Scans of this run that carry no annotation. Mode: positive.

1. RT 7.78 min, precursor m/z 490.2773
strong (>30%): 103.0343 118.0628 130.0606 247.0774 260.0960 267.2280 277.1643 278.1411 279.1504 286.0936 292.0945 297.1381 300.0747 332.1496 355.2231 371.2231 380.1891 427.2258 471.1732 473.2455 474.2250 488.2712

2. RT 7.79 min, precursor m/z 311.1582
strong (>30%): 106.0020 107.0700 109.0694 110.0559 130.0595 265.0783 267.0754 277.1287 280.1031 289.1318 292.1199 293.1378 294.1029 295.1476 309.1587
medium (5-30%): 103.0603 112.0134 115.0752 121.0541 283.1541 295.2388 296.1586

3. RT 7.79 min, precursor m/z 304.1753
strong (>30%): 136.0560 272.0946 284.1176
medium (5-30%): 96.0690 97.0110 103.0752 107.0567 111.0465 112.0799 121.0654 123.1122 130.0574 164.0834 171.0451 184.0759 259.1071 267.1060 274.1087 278.1572 285.1262 286.0509 287.0509

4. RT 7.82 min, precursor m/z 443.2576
strong (>30%): 114.0876 233.1238 274.1511 287.0683 426.1662 441.2333
medium (5-30%): 95.0851 115.0923 130.0610 143.0617 261.0591 267.0760 268.1297 302.1200 308.1169 326.1461 386.1423 399.1045 405.1077 406.4205 425.1105 426.2775

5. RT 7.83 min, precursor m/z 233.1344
strong (>30%): 95.0089 99.0207 102.0483 103.0570 106.0633 121.0963 125.1133 130.0601 131.0652 132.0464 148.0718
medium (5-30%): 91.0476 95.0833 105.8970 105.9649 109.1170 111.0621 115.0999 119.0564 133.1035 143.1045 192.9116

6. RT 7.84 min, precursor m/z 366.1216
strong (>30%): 91.0501 107.0555 130.0666 139.0409 263.1421 269.1057 274.0639 277.1679 295.0264 347.1831 348.1263 351.1283 364.1759
medium (5-30%): 118.0660 121.0770 137.0279 260.0645 275.0889 279.1098 335.2043 336.2333 346.1848

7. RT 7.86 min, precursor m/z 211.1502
strong (>30%): 114.0890
medium (5-30%): 96.0743 98.0552 99.0570 127.0827 138.1270 154.0703 155.1527 183.1485
weak (<5%): 110.0641 112.0272 115.0867 137.0703

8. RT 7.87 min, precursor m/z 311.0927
strong (>30%): 95.0338 120.0397 130.0647 134.0632 135.0654 289.1279 295.1068
medium (5-30%): 109.0622 115.0578 140.0886 145.0557 147.0853 148.0448 163.0603 164.0620 268.1701 279.0884 284.1346 293.1592 294.1158 301.0785 309.1660

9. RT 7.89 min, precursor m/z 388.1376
strong (>30%): 388.1380
medium (5-30%): 108.0435
weak (<5%): 91.0496 92.0543 104.0493 109.0588 111.0640 122.0549 126.0656 139.1204 189.0987 243.1410 263.0811 286.1363 306.0997 313.1585 322.1172 328.1451 370.1552 371.1640 372.1420 386.1653

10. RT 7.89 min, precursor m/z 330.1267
strong (>30%): 297.1076 312.1484 328.1636 330.1271
medium (5-30%): 109.0929 111.0915 134.0942 138.1322 139.0914 148.0829 166.1079 251.0940 264.0943 265.0517 269.1151 284.1302 286.1209 296.1642 302.1740 310.0998 311.1450 313.1549

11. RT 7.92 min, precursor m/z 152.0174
strong (>30%): 97.0058
medium (5-30%): 56.9192 91.0361 96.9242 105.0327 106.0600 108.0416 109.0738 122.0447 124.0057 125.0000 126.0052 134.0029 134.0592 136.0764 150.0785

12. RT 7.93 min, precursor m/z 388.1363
strong (>30%): 388.1368
medium (5-30%): 108.0434
weak (<5%): 91.0487 109.0646 115.0470 126.0538 130.0602 131.0658 146.0480 209.1179 261.1413 271.1538 275.0851 276.1291 303.6872 311.1325 322.1105 323.1594 330.1190 370.1350 372.1453 386.1621

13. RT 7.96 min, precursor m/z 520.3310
strong (>30%): 503.3040
medium (5-30%): 133.0821 309.1868 371.2333 415.2578 459.2811 504.3087 505.3075 520.3301
weak (<5%): 283.1793

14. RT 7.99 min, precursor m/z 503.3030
strong (>30%): 92.0425 275.0894 285.1142 308.1267 309.1467 310.1194 322.1278 326.1306 330.1249 331.0997 357.1134 372.0616 374.1647 395.1648 422.2174 439.2298 441.1408 484.1835 485.1677 501.1986 501.3510 503.3086

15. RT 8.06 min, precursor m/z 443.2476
strong (>30%): 102.0870
medium (5-30%): 100.0358 243.1381 283.1286 284.1389
weak (<5%): 112.0351 137.1031 441.1937

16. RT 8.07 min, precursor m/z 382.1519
strong (>30%): 97.0265 136.0608 364.1420 382.1516
medium (5-30%): 130.0639 164.0573 282.1337 296.0737 300.1284 314.0826 318.1581 330.1133 365.1446 380.1948
weak (<5%): 109.0573 137.0550 148.0625 204.1195 315.0912 319.1454 363.0978 366.1234

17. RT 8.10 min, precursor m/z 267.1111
strong (>30%): 103.0518 104.0472 121.0640 130.0624 141.0720
medium (5-30%): 94.0240 107.0659 110.9869 112.0559 123.0859 131.0400 132.0677 135.0505 140.0780 157.0976 180.0708 192.1848 195.1048 209.0770 250.1063 251.1233 265.1320

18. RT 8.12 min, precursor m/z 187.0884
strong (>30%): 91.0504 92.0447 94.0665 99.0125 104.0444 105.0590 106.0697 111.0728 115.0426 116.0487 117.0489 118.0597 120.0818 125.0362 130.0510 134.0563 140.0525 146.0558
medium (5-30%): 93.0038 96.9872 105.8622 118.0010

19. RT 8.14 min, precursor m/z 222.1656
strong (>30%): 108.0671 121.0737
medium (5-30%): 107.0595 109.0775 111.0494 119.0562 133.0760 163.1277 180.1415
weak (<5%): 103.0448 122.0695

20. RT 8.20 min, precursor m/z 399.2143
strong (>30%): 98.0890 119.0764 120.0409 123.1114 130.0626 130.1163 279.1189 293.1053 300.1328 313.1064 318.2405 341.1722 353.1092 356.0504 356.2918 364.1384 366.1466 380.1937 382.1199 383.1764 389.1125 397.1651

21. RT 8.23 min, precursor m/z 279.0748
strong (>30%): 279.0776
medium (5-30%): 105.0625 108.0817 109.0675 112.0740 113.0534 122.0564 130.0571 134.0647 137.0524 143.0723 163.1211 251.0743 260.1704 261.0759 263.0820 277.1234 277.2109
weak (<5%): 106.0596 106.9934 156.9395 265.1446

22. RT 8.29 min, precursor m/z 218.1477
strong (>30%): 133.0491 150.0775
medium (5-30%): 106.0381 108.0528 123.0642 151.0769 162.0775

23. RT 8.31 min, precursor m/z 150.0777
strong (>30%): 106.0589 133.0809
medium (5-30%): 137.1468

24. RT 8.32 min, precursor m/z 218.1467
strong (>30%): 133.0491 150.0782
medium (5-30%): 106.0380 108.0525 123.0646 151.0764 162.0770

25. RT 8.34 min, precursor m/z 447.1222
strong (>30%): 269.0852 275.0907 297.0736 298.0624 308.0650 309.0794 327.0938 351.0860 382.0961 393.1005 430.1182 445.1595 445.3027
medium (5-30%): 118.0700 130.0618 134.0903 137.0375 253.1126 267.0670 352.1521 379.1561 411.1204

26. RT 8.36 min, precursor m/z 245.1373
strong (>30%): 98.0536 103.0515 120.0786
medium (5-30%): 91.0482 104.0527 105.0664 121.0826 125.0685 153.0664 154.0764
weak (<5%): 97.0449

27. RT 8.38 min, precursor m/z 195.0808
strong (>30%): 103.0470 107.0550 121.0680 122.0730 124.0752 135.1022
medium (5-30%): 91.0448 92.9773 108.0390 111.0401 115.0004 115.0568 118.0589 119.0735 132.0582 134.0921 140.0653
weak (<5%): 171.1874

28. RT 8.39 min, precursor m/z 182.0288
strong (>30%): 93.0544 105.0334 109.0676 110.0084 111.0131
medium (5-30%): 97.9987 100.1069 102.0410 104.0436 111.9909 112.1036 115.0531 121.0659 122.0285 125.0178 126.0028 132.0518 133.0837 136.0181 140.0475 163.1186 164.0394

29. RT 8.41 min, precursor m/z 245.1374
strong (>30%): 103.0511 120.0789
medium (5-30%): 98.0537 104.0537 105.0667 112.0279 121.0798 125.0678 153.0659 154.0734
weak (<5%): 91.0489

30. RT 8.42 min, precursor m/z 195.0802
strong (>30%): 91.0512 106.0632 107.0585 108.9623 109.0743 115.0583 118.0557 120.0617 121.0704 122.0825 125.0684 133.0756 155.0832 159.0686 175.1219
medium (5-30%): 96.9921 103.9850 108.0821 127.0673 127.9535

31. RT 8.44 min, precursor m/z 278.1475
strong (>30%): 278.1487
medium (5-30%): 123.0898 128.0470 276.1382
weak (<5%): 95.0019 95.0737 103.0522 109.0784 110.0559 111.0529 120.0348 120.1159 121.0605 130.0607 137.0655 140.0551 146.0575 261.1231 262.1605 263.0924 265.7239 276.2234

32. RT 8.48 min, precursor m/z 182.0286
strong (>30%): 94.9896 109.0056 110.0023 120.0403 164.0172
medium (5-30%): 89.0367 91.0344 95.0648 96.0005 96.0641 97.9957 103.0395 104.0447 108.0016 108.0735 111.0083 112.0189 121.0533 123.0117 125.0227 136.0176 182.0276

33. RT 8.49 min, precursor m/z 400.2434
strong (>30%): 400.2474
medium (5-30%): 107.0476 398.1350 398.3305
weak (<5%): 96.0442 105.0290 122.0592 182.0950 258.0986 259.1276 265.1668 279.0857 291.0757 310.1412 313.0806 349.1299 364.1193 369.1390 381.1663 382.1191 382.2189 384.2033

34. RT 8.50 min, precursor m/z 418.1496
strong (>30%): 302.1001
medium (5-30%): 105.0608 109.0596 125.0641 148.0628 149.0721 256.1580 270.0655 271.0854 275.1123 277.0499 288.1006 303.0940 307.2150 318.1389 329.1562 341.1052 350.1482 399.1936 400.1484 402.1545 416.1726

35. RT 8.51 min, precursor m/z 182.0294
strong (>30%): 124.0187 136.0225 164.0148
medium (5-30%): 94.9918 95.9964 97.0093 99.0155 102.0345 104.0538 106.0466 109.0115 110.0068 111.9913 115.0563 120.0417 121.0641 122.0010 123.0054 125.0276 126.0297 129.9972 130.9989

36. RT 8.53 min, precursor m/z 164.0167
strong (>30%): 105.0683
medium (5-30%): 94.0644 103.0684 106.0643 107.0848 110.0569 118.0634 134.0554
weak (<5%): 123.0636

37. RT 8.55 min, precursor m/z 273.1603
strong (>30%): 121.0714 273.1590
medium (5-30%): 93.0526 107.0595 108.0614 123.0717 136.0629 271.1164
weak (<5%): 92.0371 100.0670 103.0557 105.0619 106.0514 114.0409 119.0730 122.0683 130.0622 144.0516 152.8286 157.0918 200.1065 254.1598

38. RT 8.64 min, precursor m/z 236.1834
strong (>30%): 121.0733 122.0815
medium (5-30%): 95.0579 96.0658 107.0589 109.0743 123.0856 133.0728 135.0899 139.0848 177.1360
weak (<5%): 94.0613 108.0689 147.0836

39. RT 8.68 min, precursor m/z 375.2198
strong (>30%): 100.0367
medium (5-30%): 101.0462 102.0915 105.0416 112.0334 113.0666 114.0849 127.0763 145.0659 215.1012 216.0948 254.1725 270.1101 272.0874 274.1116 283.1347 285.0912 298.1143 316.0534 320.1239 357.1622 373.1530

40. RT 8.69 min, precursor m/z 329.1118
strong (>30%): 249.0630 250.0733 281.0916 297.0876 327.1522
medium (5-30%): 105.0645 115.0526 140.0499 167.0577 168.0596 185.0727 264.0903 265.0868 266.1228 270.0260 279.0895 282.0785 283.0923 295.1171 298.0933 311.1264 312.1374

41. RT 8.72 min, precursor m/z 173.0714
strong (>30%): 104.0461 131.0627
medium (5-30%): 103.0474 105.0430 106.0407 112.0189 115.0628 116.0432 117.0567 118.0511 128.0610 130.0509 132.0576 173.0712
weak (<5%): 95.0740 102.0520 107.0647 119.0796

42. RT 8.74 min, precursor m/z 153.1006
strong (>30%): 95.0552 97.0363 124.0610
medium (5-30%): 96.0578 98.0402 106.0453 108.0742 120.0359 123.0444 125.0623

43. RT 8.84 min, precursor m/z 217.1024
strong (>30%): 103.0514 118.0630 130.0633
medium (5-30%): 91.0508 100.0356 117.0546 119.0656 131.0664 157.0756
weak (<5%): 104.0529 158.0686

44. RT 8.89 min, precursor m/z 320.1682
strong (>30%): 318.1284
medium (5-30%): 107.0440 119.0249 124.0696 133.0713 136.0627 170.0928 204.1307 258.1125 262.1033 270.0870 273.0911 274.1098 275.1092 276.1172 285.1216 290.1920 301.0951 301.1949 302.1329 303.0901 304.1157

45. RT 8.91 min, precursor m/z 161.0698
strong (>30%): 104.0445 105.0399 106.0332 108.0772 116.0470 117.0462 118.0736 120.0563 132.0569 143.0558
medium (5-30%): 103.0537 115.0595 131.0487 133.0854

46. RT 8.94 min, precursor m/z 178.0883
strong (>30%): 95.0327 120.0365 121.0630 134.0578
medium (5-30%): 89.0324 93.0644 97.0380 103.0526 104.0533 105.0757 108.0026 128.0301 130.0232 131.0650 132.0788 133.1108 135.0853 135.8407 136.0496 164.0891
weak (<5%): 104.9869

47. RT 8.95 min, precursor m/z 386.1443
strong (>30%): 105.0653 306.0918 317.0685 368.1341 384.0740 386.1405
medium (5-30%): 264.0836 267.1818 271.0075 272.0924 283.0807 299.0446 309.1069 327.1204 341.0639 345.0619 345.1263 348.1032 367.1404 367.2207 369.1373 384.2278

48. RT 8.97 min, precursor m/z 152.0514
strong (>30%): 93.0508 97.0708 109.0756 110.0783 136.0973 138.0731
medium (5-30%): 94.0614

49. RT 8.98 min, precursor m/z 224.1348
strong (>30%): 91.0495 103.0510 104.0570 105.0644 107.0480 119.0452 165.0873
medium (5-30%): 90.0395 106.0644 108.0540 117.0488 118.0390 120.0476 121.0622 122.0707 131.0534 133.0547 134.0687 135.0456 136.0377 149.0507 150.0665

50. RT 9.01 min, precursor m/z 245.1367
strong (>30%): 98.0548 103.0508 120.0780
medium (5-30%): 104.0539 121.0816 154.0707
weak (<5%): 91.0492

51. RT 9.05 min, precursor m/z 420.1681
strong (>30%): 284.1164 361.1410
medium (5-30%): 110.0552 130.0658 260.0309 283.1022 291.1389 295.1306 299.1440 303.0948 306.0884 349.1416 349.2147 354.0781 372.2011 374.0732 379.2749 386.1107 400.2502 401.2545 405.1599 418.1488

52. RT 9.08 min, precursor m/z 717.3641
strong (>30%): 717.3654
weak (<5%): 95.0095 98.0912 105.0633 160.0666 287.1156 295.9969 333.1053 342.1140 361.1031 375.1970 376.1351 377.1499 395.1462 410.1431 433.1328 436.1570 471.1616 573.1895 636.3506 692.9332 715.2923

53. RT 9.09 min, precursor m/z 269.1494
strong (>30%): 94.0602 96.0377 107.0670 108.0459 122.0932 150.0892
medium (5-30%): 93.0560 103.0539 104.0585 105.0661 106.0688 110.0835 113.9865 115.0529 123.0999 127.0343 136.0547 140.0847 151.0867 251.0622 254.1011 267.1519

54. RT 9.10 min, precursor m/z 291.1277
strong (>30%): 291.1302
medium (5-30%): 103.0492 106.0654 110.0661 112.0252 120.0369 130.0771 131.0709 134.0511 143.0696 155.0575 156.9812 160.0941 161.0544 261.1090 274.1116 289.1204
weak (<5%): 107.0889 109.1100 247.0906 262.8942 272.0869

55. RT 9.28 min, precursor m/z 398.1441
strong (>30%): 266.1045
medium (5-30%): 105.0656 134.0406 182.0514 248.0882 267.1140 268.1062 305.1295 314.0879 338.1138 381.1603 382.2245 396.1826
weak (<5%): 98.0568 107.0558 139.0391 260.0659 296.1637 312.1339 313.1432 368.2110

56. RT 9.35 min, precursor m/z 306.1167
strong (>30%): 98.0891 103.0464 105.0656 117.0847 127.0743 130.0627 137.0545 250.0459 252.0910 256.0631 260.0919 262.1594 263.1402 263.2179 268.1157 270.1467 278.1381 286.1744 288.1189 290.1543
medium (5-30%): 275.0797 304.1875

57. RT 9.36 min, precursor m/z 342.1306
strong (>30%): 342.1299
medium (5-30%): 295.0861 310.1096 340.1234
weak (<5%): 96.0409 97.0576 102.0862 115.0593 117.0310 121.0778 130.9700 262.0832 293.0997 297.1479 300.1293 301.1298 302.1724 304.2333 305.0971 324.1728 325.1185 326.1384

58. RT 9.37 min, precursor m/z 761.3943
strong (>30%): 761.3952
medium (5-30%): 284.1485 759.3857
weak (<5%): 122.0654 128.0788 301.0172 312.1049 320.0328 326.0736 339.0892 356.0799 358.1474 359.1071 369.1788 416.3149 421.1456 457.1739 464.3138 472.2279 476.1877 507.2024 715.3718

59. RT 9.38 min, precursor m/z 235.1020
strong (>30%): 96.0617 105.0475 106.0617 107.0505 108.0432 111.0189 115.0603 117.0638 119.0467 123.1063 125.0677 134.0974 140.0413 149.1040 150.1370
medium (5-30%): 95.0454 98.0497 103.0677 116.0618 132.0774 162.0556 162.1517

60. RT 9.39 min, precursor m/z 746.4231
strong (>30%): 746.4219
medium (5-30%): 136.1134 284.1387 320.1101 461.1336 463.1150 464.1707 465.1676 466.1918 467.2408 730.4033 744.5173 744.9207
weak (<5%): 120.0774 157.0760 347.1035 354.1660 356.0937 386.1727 408.0375 430.1446 435.2451

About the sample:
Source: Bacillus velezensis
Instrument: micrOTOF-Q II
Study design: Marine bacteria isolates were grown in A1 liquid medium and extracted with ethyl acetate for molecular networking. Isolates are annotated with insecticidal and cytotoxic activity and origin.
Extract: ethyl acetate
Insecticidal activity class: C
Medium: A1 liquid medium
Method: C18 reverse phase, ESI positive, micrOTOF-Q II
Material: bacterial culture extract
Data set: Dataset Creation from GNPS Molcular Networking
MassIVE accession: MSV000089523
